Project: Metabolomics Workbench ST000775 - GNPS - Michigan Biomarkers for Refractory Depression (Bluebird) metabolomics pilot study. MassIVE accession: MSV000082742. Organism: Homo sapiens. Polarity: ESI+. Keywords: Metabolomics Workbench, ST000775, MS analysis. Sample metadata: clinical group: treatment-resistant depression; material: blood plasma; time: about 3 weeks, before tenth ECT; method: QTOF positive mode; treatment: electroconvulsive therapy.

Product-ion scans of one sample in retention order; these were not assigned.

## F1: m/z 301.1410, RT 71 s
[122.005,1%] [137.140,1%] [149.021,1%] [165.975,10%] [166.987,1%] [180.978,10%] [188.995,2%] [240.984,1%] [241.014,3%] [241.044,1%] [245.082,2%] [256.993,1%] [260.066,1%] [301.140,100%]

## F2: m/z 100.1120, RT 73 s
[53.041,3%] [55.057,100%] [83.087,61%] [100.114,56%]

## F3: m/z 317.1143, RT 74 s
[98.974,14%] [196.914,7%] [196.927,14%] [246.230,2%] [256.965,100%] [264.242,21%] [274.967,9%] [274.989,5%] [281.259,5%] [282.240,13%] [317.115,66%]

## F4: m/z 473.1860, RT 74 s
[59.063,3%] [116.968,11%] [195.036,100%] [278.946,2%] [279.089,6%] [392.379,3%] [456.364,2%]

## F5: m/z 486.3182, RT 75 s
[88.075,8%] [125.100,5%] [137.102,3%] [143.012,8%] [199.077,18%] [279.264,4%] [299.160,24%] [299.175,15%] [399.253,100%] [405.384,9%] [415.337,7%] [415.355,34%] [433.370,29%] [451.378,32%] [469.385,9%] [486.318,32%]

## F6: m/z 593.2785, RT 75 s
[116.968,12%] [134.980,3%] [152.990,4%] [195.036,100%] [299.157,3%] [399.248,8%] [399.266,2%] [535.345,2%] [593.281,57%]

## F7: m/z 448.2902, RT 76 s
[59.063,16%] [85.029,6%] [116.966,4%] [195.032,13%] [195.049,4%] [196.040,8%] [253.092,5%] [254.097,11%] [285.243,9%] [306.175,15%] [306.195,6%] [372.048,4%] [390.244,100%] [413.266,7%] [413.288,14%] [413.308,9%] [431.346,5%] [448.293,46%]

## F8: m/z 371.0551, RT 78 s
[59.062,31%] [71.053,14%] [101.057,8%] [116.967,39%] [147.084,20%] [159.021,78%] [195.033,71%] [211.044,7%] [215.080,26%] [215.090,8%] [268.254,5%] [310.985,8%] [329.012,22%] [371.058,100%]

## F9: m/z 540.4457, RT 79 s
[89.061,6%] [104.110,6%] [133.084,8%] [177.106,4%] [177.116,3%] [184.073,15%] [184.087,2%] [240.097,2%] [320.215,4%] [327.203,19%] [383.965,5%] [464.324,4%] [480.311,3%] [482.330,100%] [523.356,11%] [523.414,9%] [523.435,5%] [540.438,44%]

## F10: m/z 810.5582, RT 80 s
[133.086,1%] [177.108,1%] [291.236,3%] [498.153,1%] [557.153,2%] [616.172,42%] [793.533,10%] [807.973,1%] [810.557,100%]

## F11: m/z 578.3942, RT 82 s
[104.108,3%] [184.074,15%] [502.326,7%] [520.340,100%] [578.391,11%]

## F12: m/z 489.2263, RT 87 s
[59.063,33%] [100.114,1%] [105.069,3%] [195.038,8%] [211.068,2%] [237.081,9%] [295.126,1%] [325.221,2%] [383.147,2%] [392.331,2%] [392.359,2%] [409.383,5%] [429.139,2%] [429.253,1%] [436.370,3%] [454.347,3%] [471.302,2%] [489.228,100%]

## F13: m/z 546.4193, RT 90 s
[89.061,6%] [104.108,5%] [121.066,4%] [125.000,3%] [133.087,11%] [165.091,5%] [177.112,6%] [184.074,79%] [209.116,4%] [247.206,11%] [291.233,19%] [317.178,3%] [318.183,4%] [335.261,7%] [403.233,21%] [426.158,5%] [528.344,12%] [529.372,100%]

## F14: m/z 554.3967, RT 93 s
[184.074,49%] [478.332,5%] [496.340,100%] [519.398,2%] [537.416,3%] [554.388,16%]

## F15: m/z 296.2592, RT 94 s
[116.969,15%] [117.967,5%] [149.023,100%] [159.112,4%] [166.011,8%] [184.019,23%] [195.034,30%] [196.041,17%] [197.039,14%] [205.088,12%] [237.085,18%] [238.088,13%] [238.098,5%] [240.091,13%] [278.253,4%] [279.168,20%] [279.229,10%] [296.256,81%]

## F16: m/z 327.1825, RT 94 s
[83.089,3%] [98.979,8%] [152.063,12%] [153.076,2%] [174.991,7%] [184.079,3%] [215.017,3%] [215.023,6%] [228.086,3%] [229.097,3%] [251.053,8%] [267.165,100%] [268.169,5%] [285.170,7%] [286.177,3%] [297.169,3%] [303.178,3%] [327.184,12%]

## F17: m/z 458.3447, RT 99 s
[85.108,3%] [89.060,4%] [121.062,6%] [133.086,8%] [165.094,8%] [209.117,5%] [227.128,3%] [247.208,7%] [291.231,4%] [297.305,5%] [315.184,41%] [335.265,4%] [361.341,6%] [400.333,3%] [400.349,2%] [423.374,5%] [441.322,100%] [458.350,84%]

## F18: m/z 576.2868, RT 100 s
[100.115,8%] [183.037,16%] [183.051,8%] [229.002,35%] [435.154,12%] [435.167,71%] [435.190,12%] [459.239,29%] [459.259,4%] [477.223,100%] [479.412,9%] [518.320,72%] [518.396,18%]

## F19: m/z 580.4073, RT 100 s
[104.112,2%] [184.073,58%] [459.249,3%] [504.357,4%] [520.323,7%] [522.356,100%]

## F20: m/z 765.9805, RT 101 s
[104.109,4%] [459.252,28%] [496.364,3%] [518.322,100%] [518.378,3%] [519.856,3%] [765.985,12%]

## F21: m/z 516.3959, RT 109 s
[89.062,5%] [105.068,2%] [121.070,6%] [133.082,9%] [305.254,13%] [315.180,4%] [327.285,4%] [359.200,9%] [359.218,10%] [368.166,5%] [369.267,3%] [457.186,6%] [457.247,3%] [457.282,2%] [472.197,3%] [481.345,2%] [499.363,75%] [516.390,100%]

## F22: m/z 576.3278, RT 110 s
[100.113,13%] [117.010,3%] [147.026,3%] [165.032,5%] [183.042,12%] [229.005,35%] [271.048,4%] [379.108,13%] [417.154,5%] [435.174,100%] [477.217,98%] [515.191,4%] [516.178,2%] [518.337,5%] [541.373,3%] [559.367,3%] [559.401,3%] [576.323,72%]

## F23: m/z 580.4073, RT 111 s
[104.107,2%] [184.074,12%] [504.346,6%] [522.357,100%] [580.409,11%]

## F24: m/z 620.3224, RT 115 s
[104.107,3%] [184.075,11%] [259.013,4%] [319.191,2%] [445.199,3%] [457.207,2%] [465.178,14%] [478.181,1%] [501.221,2%] [504.278,7%] [521.231,2%] [521.250,3%] [560.178,2%] [560.203,3%] [560.300,12%] [560.421,2%] [603.416,2%] [620.325,100%]

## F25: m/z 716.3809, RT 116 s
[104.108,3%] [184.072,8%] [195.035,3%] [196.038,3%] [436.269,4%] [504.344,4%] [522.354,100%] [716.384,24%]

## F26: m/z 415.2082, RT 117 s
[149.037,1%] [171.004,3%] [184.091,8%] [189.012,1%] [224.099,1%] [240.098,5%] [241.102,1%] [266.165,1%] [275.160,4%] [301.152,9%] [303.079,5%] [303.094,1%] [309.207,5%] [319.194,14%] [371.049,2%] [415.208,100%]

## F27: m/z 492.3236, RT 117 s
[117.012,7%] [147.021,6%] [165.030,11%] [183.041,19%] [229.003,45%] [230.011,18%] [251.044,7%] [307.111,15%] [321.027,8%] [363.169,24%] [377.091,16%] [380.113,12%] [419.228,13%] [433.154,8%] [435.166,23%] [436.176,100%] [475.203,17%] [475.301,37%]

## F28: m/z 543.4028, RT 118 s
[217.021,4%] [280.997,9%] [325.217,6%] [349.219,3%] [401.214,3%] [439.161,4%] [483.205,31%] [484.256,4%] [487.161,88%] [499.171,2%] [499.213,3%] [526.423,2%] [543.402,100%]

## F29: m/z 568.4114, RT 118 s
[104.108,3%] [184.074,13%] [492.347,7%] [510.356,100%] [568.407,12%]

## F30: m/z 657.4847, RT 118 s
[184.079,8%] [319.199,100%] [337.211,17%] [377.145,18%] [377.253,92%] [401.219,6%] [463.337,4%] [535.178,5%] [537.204,5%] [597.201,5%] [597.323,15%] [599.453,20%] [616.182,18%] [621.405,17%] [621.429,23%] [640.440,5%] [640.490,5%] [657.490,76%]

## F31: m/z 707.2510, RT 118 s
[217.016,3%] [232.985,6%] [250.995,2%] [324.912,11%] [427.015,88%] [445.025,13%] [457.157,65%] [513.215,34%] [689.249,8%] [707.251,100%]

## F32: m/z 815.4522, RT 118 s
[457.142,7%] [457.167,3%] [479.145,4%] [513.240,2%] [533.332,3%] [535.205,100%] [535.279,2%] [621.065,3%] [815.443,50%]

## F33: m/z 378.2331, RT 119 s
[256.963,6%] [279.095,14%] [319.194,100%] [320.201,5%] [337.207,5%] [378.231,13%]

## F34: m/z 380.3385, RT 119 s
[89.060,3%] [195.121,5%] [251.044,10%] [319.195,12%] [320.198,100%] [321.184,3%] [338.209,4%] [363.310,29%] [380.337,10%]

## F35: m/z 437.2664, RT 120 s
[59.063,20%] [165.029,4%] [183.036,4%] [185.042,3%] [195.034,3%] [230.004,3%] [256.963,16%] [319.195,100%] [319.220,11%] [337.203,4%] [377.157,9%] [377.226,5%] [377.250,14%] [378.226,7%] [378.237,5%] [379.204,7%] [379.230,4%] [437.262,30%]

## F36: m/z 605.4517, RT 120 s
[217.016,34%] [324.181,2%] [325.211,100%] [411.050,24%] [433.753,2%] [434.258,2%] [485.288,4%] [605.448,16%]

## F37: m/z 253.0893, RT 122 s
[59.063,39%] [88.937,3%] [114.952,3%] [116.969,72%] [134.977,6%] [152.988,2%] [195.036,100%] [253.090,11%]

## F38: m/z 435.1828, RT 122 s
[83.051,5%] [117.010,14%] [129.006,9%] [135.021,6%] [147.017,14%] [151.111,5%] [165.030,34%] [183.042,43%] [195.035,10%] [215.076,10%] [229.003,100%] [253.088,4%] [314.988,11%] [315.004,4%] [334.171,7%] [379.115,21%] [379.133,4%] [417.166,5%]

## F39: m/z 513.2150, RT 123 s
[104.109,4%] [184.073,12%] [185.072,4%] [186.077,7%] [232.980,3%] [390.965,3%] [393.183,3%] [457.152,100%] [495.353,5%] [496.391,7%] [513.214,40%]

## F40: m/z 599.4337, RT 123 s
[59.063,9%] [184.077,7%] [219.176,11%] [319.194,100%] [337.198,6%] [405.198,6%] [435.176,12%] [477.198,9%] [479.195,11%] [492.342,12%] [511.355,9%] [512.362,12%] [526.285,7%] [539.200,7%] [539.357,6%] [581.352,7%] [581.381,12%] [599.429,88%]

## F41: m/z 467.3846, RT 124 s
[59.063,26%] [124.075,2%] [160.127,3%] [195.040,8%] [215.055,2%] [273.019,2%] [280.222,3%] [364.348,3%] [390.362,8%] [396.351,3%] [404.354,14%] [414.338,5%] [414.356,8%] [432.355,10%] [432.384,7%] [450.364,23%] [450.397,4%] [467.386,100%]

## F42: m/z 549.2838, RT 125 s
[59.063,100%] [104.109,23%] [105.110,21%] [184.073,87%] [185.076,22%] [195.034,22%] [229.006,8%] [258.099,7%] [366.311,8%] [408.315,9%] [435.167,23%] [489.247,8%] [489.325,7%] [490.235,23%] [490.265,17%] [493.223,6%] [531.358,28%] [531.384,15%]

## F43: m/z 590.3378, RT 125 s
[100.115,7%] [183.041,7%] [229.002,27%] [291.229,6%] [395.072,7%] [396.082,13%] [417.151,12%] [435.170,100%] [459.363,7%] [473.246,10%] [473.276,29%] [491.231,18%] [493.432,6%] [532.335,66%] [555.449,14%] [573.371,10%] [573.455,19%] [590.332,76%]

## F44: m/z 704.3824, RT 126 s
[104.107,3%] [184.074,13%] [492.344,7%] [510.356,100%] [704.373,9%]

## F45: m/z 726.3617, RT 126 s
[104.107,4%] [195.033,4%] [237.087,5%] [238.082,4%] [473.272,30%] [532.340,100%] [563.125,4%] [620.185,3%] [726.354,7%]

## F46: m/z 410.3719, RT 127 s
[57.071,1%] [59.062,56%] [71.087,2%] [113.136,2%] [115.075,3%] [149.023,47%] [151.078,1%] [167.034,4%] [178.092,1%] [219.182,2%] [261.149,7%] [279.169,3%] [352.338,1%] [369.211,1%] [375.323,2%] [393.230,20%] [393.335,2%] [410.375,100%]

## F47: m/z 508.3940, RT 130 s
[104.108,25%] [124.999,3%] [147.021,6%] [184.073,14%] [224.052,3%] [280.119,3%] [321.031,9%] [322.033,13%] [323.035,16%] [335.180,3%] [337.184,6%] [377.090,9%] [378.094,35%] [379.098,64%] [434.158,22%] [435.159,78%] [490.213,3%] [491.222,100%]

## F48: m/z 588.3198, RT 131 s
[83.086,1%] [100.113,18%] [244.996,1%] [321.034,1%] [377.093,4%] [433.155,35%] [489.215,1%] [532.271,1%] [588.321,100%]

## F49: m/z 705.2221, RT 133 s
[184.071,3%] [217.017,49%] [455.133,24%] [510.372,2%] [511.197,83%] [645.311,2%] [649.169,2%] [705.229,100%]

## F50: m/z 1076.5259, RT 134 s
[100.114,2%] [433.155,10%] [588.320,100%] [1076.538,15%]

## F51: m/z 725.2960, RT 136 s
[116.970,7%] [195.036,58%] [237.083,100%] [411.031,2%] [665.392,3%] [725.287,19%] [725.305,48%]

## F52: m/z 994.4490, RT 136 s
[147.025,3%] [377.091,23%] [433.155,31%] [433.184,4%] [489.219,100%] [506.245,35%] [865.304,9%] [921.378,4%] [962.264,3%] [977.420,7%] [994.445,16%]

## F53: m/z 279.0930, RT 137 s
[98.976,54%] [116.986,1%] [121.028,1%] [149.023,28%] [158.996,33%] [159.033,20%] [171.040,3%] [173.051,4%] [177.005,3%] [177.048,2%] [183.040,2%] [201.047,37%] [205.086,3%] [219.019,5%] [219.054,9%] [219.088,2%] [219.100,2%] [279.090,100%]

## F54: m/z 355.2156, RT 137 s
[295.195,100%] [296.200,2%] [313.206,15%] [331.206,2%] [355.217,11%]

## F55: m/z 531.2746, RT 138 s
[119.085,21%] [195.042,18%] [274.278,59%] [275.264,13%] [275.285,37%] [279.090,11%] [337.115,12%] [337.149,32%] [337.228,12%] [411.043,11%] [471.069,27%] [472.304,33%] [473.222,10%] [473.334,14%] [490.219,38%] [490.240,10%] [495.354,32%] [531.276,100%]

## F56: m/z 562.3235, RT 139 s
[88.074,2%] [162.952,3%] [217.016,8%] [279.953,3%] [306.019,8%] [368.260,3%] [368.271,3%] [441.969,3%] [502.148,6%] [503.250,16%] [503.272,4%] [506.284,2%] [509.380,7%] [527.393,4%] [527.422,4%] [544.423,2%] [545.413,2%] [562.330,100%]

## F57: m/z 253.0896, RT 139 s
[59.063,40%] [88.937,3%] [114.953,3%] [116.968,72%] [134.980,6%] [152.990,2%] [195.036,100%] [253.089,10%]

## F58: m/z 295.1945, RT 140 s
[56.968,1%] [71.955,2%] [116.968,8%] [117.974,2%] [119.018,1%] [134.978,1%] [195.035,14%] [196.040,4%] [237.084,11%] [277.227,1%] [278.220,1%] [295.194,100%]

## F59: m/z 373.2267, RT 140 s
[59.064,5%] [97.108,2%] [98.977,5%] [245.225,4%] [263.239,8%] [264.246,27%] [267.106,4%] [271.934,12%] [271.951,12%] [295.194,100%] [338.270,13%] [338.299,4%] [355.209,13%] [355.226,9%]

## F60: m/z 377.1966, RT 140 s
[98.977,3%] [98.985,3%] [116.970,7%] [195.034,4%] [195.054,3%] [214.961,3%] [256.966,58%] [274.984,10%] [294.957,8%] [295.193,34%] [313.211,3%] [316.995,4%] [317.190,17%] [317.203,6%] [336.207,3%] [342.291,5%] [360.329,6%] [377.195,100%]

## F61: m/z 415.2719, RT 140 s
[295.196,100%] [296.197,3%] [313.204,15%] [355.218,22%] [373.229,3%]

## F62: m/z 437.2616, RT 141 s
[59.062,6%] [256.963,4%] [295.194,41%] [313.205,7%] [323.112,2%] [355.211,5%] [355.231,4%] [375.997,3%] [377.199,100%] [377.236,4%] [395.212,11%] [396.243,4%] [437.259,15%]

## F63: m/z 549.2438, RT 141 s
[232.983,27%] [250.995,4%] [293.006,12%] [429.142,2%] [489.222,100%] [507.228,6%]

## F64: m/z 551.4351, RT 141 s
[184.075,5%] [232.980,4%] [234.984,4%] [295.001,2%] [295.197,100%] [313.213,17%] [449.148,3%] [491.128,4%] [491.219,19%] [491.249,3%] [493.218,6%] [551.436,90%]

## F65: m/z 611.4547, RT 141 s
[294.251,2%] [295.194,100%] [296.200,5%] [313.204,19%] [354.218,4%] [355.217,11%] [411.178,2%] [417.225,3%] [431.119,3%] [491.231,8%] [524.373,8%] [551.438,79%] [558.459,3%] [569.439,7%] [576.460,6%] [576.497,3%] [594.480,8%] [611.457,18%]

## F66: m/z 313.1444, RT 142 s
[59.064,4%] [65.041,2%] [91.055,89%] [93.033,4%] [121.031,3%] [149.024,64%] [176.132,8%] [205.080,10%] [205.092,9%] [295.195,100%] [296.185,16%]

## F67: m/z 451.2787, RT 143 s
[59.062,100%] [100.111,32%] [195.035,59%] [295.184,19%] [313.205,21%] [330.918,30%] [335.291,28%] [352.310,10%] [390.974,25%] [391.063,25%] [392.286,7%] [397.345,7%] [408.988,11%] [410.220,15%] [415.349,25%] [433.365,18%] [433.390,11%] [434.224,8%]

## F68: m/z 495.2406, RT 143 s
[59.062,4%] [195.033,4%] [217.018,40%] [239.001,100%] [301.074,8%] [301.094,3%] [301.144,7%] [301.215,15%] [374.921,2%] [377.192,9%] [377.211,7%] [392.997,3%] [435.155,5%] [454.195,3%] [459.382,4%] [478.402,4%]

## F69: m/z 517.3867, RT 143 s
[59.063,9%] [195.034,25%] [217.016,25%] [237.147,22%] [238.997,15%] [295.200,15%] [353.181,12%] [353.241,9%] [353.265,9%] [355.226,9%] [369.152,15%] [405.115,45%] [405.143,10%] [411.213,10%] [457.158,22%] [457.189,10%] [457.211,18%] [461.180,100%]

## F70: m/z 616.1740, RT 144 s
[104.106,1%] [195.034,1%] [195.047,3%] [417.247,1%] [447.941,1%] [461.180,1%] [470.194,1%] [487.271,3%] [498.143,3%] [512.191,1%] [512.214,2%] [546.354,2%] [557.163,17%] [557.195,2%] [581.389,1%] [599.436,3%] [616.172,100%]

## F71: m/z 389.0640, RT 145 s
[116.968,30%] [134.979,4%] [195.036,100%] [371.055,19%] [389.066,6%]

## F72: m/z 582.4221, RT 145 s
[104.108,3%] [184.073,13%] [506.360,8%] [524.371,100%] [582.420,11%]

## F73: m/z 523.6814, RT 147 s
[86.099,7%] [104.107,18%] [124.999,6%] [166.065,3%] [184.074,100%] [185.074,5%] [190.190,2%] [321.212,2%] [341.301,6%] [403.212,49%] [421.240,3%] [505.324,5%] [505.363,2%] [505.408,7%] [505.423,7%] [506.335,5%] [506.366,32%]

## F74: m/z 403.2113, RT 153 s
[59.060,2%] [125.099,1%] [149.026,1%] [209.076,1%] [291.078,1%] [321.213,14%] [321.239,1%] [339.210,3%] [339.232,1%] [343.201,13%] [345.204,1%] [403.213,100%]
